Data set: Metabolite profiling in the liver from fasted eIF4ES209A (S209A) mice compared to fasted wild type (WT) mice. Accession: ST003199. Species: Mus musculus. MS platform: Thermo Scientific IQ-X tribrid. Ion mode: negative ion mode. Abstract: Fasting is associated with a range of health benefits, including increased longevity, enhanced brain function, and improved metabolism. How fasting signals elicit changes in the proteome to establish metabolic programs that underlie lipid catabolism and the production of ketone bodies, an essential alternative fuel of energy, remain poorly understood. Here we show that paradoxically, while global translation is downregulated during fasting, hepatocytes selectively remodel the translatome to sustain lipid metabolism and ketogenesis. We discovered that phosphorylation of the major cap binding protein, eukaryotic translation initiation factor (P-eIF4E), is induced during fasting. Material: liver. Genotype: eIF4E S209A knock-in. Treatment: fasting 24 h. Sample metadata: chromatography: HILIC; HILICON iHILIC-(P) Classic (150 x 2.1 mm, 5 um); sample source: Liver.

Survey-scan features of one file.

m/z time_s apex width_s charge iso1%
151.035 319 1.4e4 11 - -
151.017 319 1.4e4 11 - -
199.098 320 8.0e4 11 1 8
151.019 320 4.0e4 11 - -
150.040 320 3.0e4 9 - -
250.952 320 2.8e4 15 - -
99.045 320 1.9e4 23 - -
196.029 322 7.6e4 19 1 11
100.040 322 3.1e4 23 - -
254.016 322 2.5e4 18 - -
229.072 322 2.4e4 32 - -
345.023 322 1.8e4 15 - -
152.002 322 1.7e4 25 - -
113.025 324 6.4e4 12 - -
215.056 324 6.1e4 86 1 12
350.110 324 5.1e4 12 1 15
199.038 324 4.5e4 8 - -
231.088 324 3.1e4 8 - -
182.057 324 2.2e4 11 - -
135.971 324 1.6e4 38 - -
201.035 324 1.5e4 6 - -
137.987 324 1.5e4 15 - -
236.005 324 1.4e4 14 - -
165.019 325 2.0e5 65 1 9
140.072 325 1.3e5 46 1 9
171.066 325 7.9e4 12 1 9
218.067 325 7.5e4 11 - -
184.062 325 6.0e4 37 1 10
206.067 325 5.9e4 9 - -
314.161 325 4.0e4 9 - -
127.077 325 2.7e4 12 - -
223.083 325 2.4e4 9 - -
404.194 325 2.1e4 8 - -
229.108 325 1.9e4 12 - -
185.082 325 1.8e4 17 - -
418.129 325 1.8e4 15 - -
202.109 327 1.5e5 9 1 9
190.072 327 1.1e5 15 1 8
216.015 327 3.2e4 63 - -
390.134 327 3.1e4 9 1 16
187.085 327 3.0e4 9 - -
186.077 327 2.4e4 9 - -
365.136 327 1.9e4 9 - -
146.082 327 1.8e4 9 - -
214.833 327 1.6e4 12 - -
105.936 327 1.4e4 23 - -
212.835 327 1.4e4 14 - -
145.062 328 3.2e4 11 - -
136.040 328 2.5e4 12 - -
476.171 328 1.8e4 8 - -
233.078 328 1.6e4 9 - -
217.108 330 1.1e5 8 1 11
116.929 330 5.2e4 25 - -
96.009 330 3.9e4 37 - -
230.104 330 3.2e4 9 - -
255.110 330 2.3e4 12 - -
365.157 330 2.1e4 9 - -
127.897 330 1.9e4 19 - -
384.144 330 1.4e4 9 - -
450.225 330 1.4e4 6 - -
105.019 331 1.6e5 16 - -
322.047 331 1.4e5 11 1 7
124.007 331 4.6e4 12 - -
305.020 331 3.7e4 11 - -
414.171 331 3.3e4 9 1 18
114.020 331 2.9e4 17 - -
324.112 331 1.9e4 9 - -
333.131 331 1.7e4 6 - -
225.065 331 1.5e4 9 - -
228.088 331 1.5e4 9 - -
223.798 331 1.4e4 11 - -
222.098 333 5.8e4 11 - -
116.051 333 1.5e4 9 - -
259.130 334 2.2e5 8 1 11
302.055 334 1.3e5 19 - -
154.051 334 9.2e4 9 - -
110.061 334 6.2e4 8 - -
197.082 334 3.3e4 11 - -
363.141 334 2.9e4 9 - -
260.072 334 2.8e4 11 - -
225.099 334 2.5e4 8 - -
344.147 334 2.2e4 9 - -
247.119 334 2.1e4 9 - -
264.088 334 2.1e4 8 - -
173.540 336 2.1e5 11 2 15
213.017 336 1.5e5 12 1 7
132.067 336 1.2e5 8 - -
268.050 336 2.1e4 9 - -
242.078 338 7.9e4 11 1 9
319.097 338 7.4e4 9 1 12
262.130 338 6.4e4 8 - -
704.149 338 3.7e4 9 1 28
404.168 338 2.9e4 11 1 18
298.107 338 1.8e4 8 - -
390.098 339 9.0e4 9 1 15
152.535 339 7.3e4 17 2 11
197.808 339 1.8e4 9 - -
392.168 339 1.8e4 18 - -
278.055 339 1.7e4 11 - -
195.811 339 1.4e4 11 - -
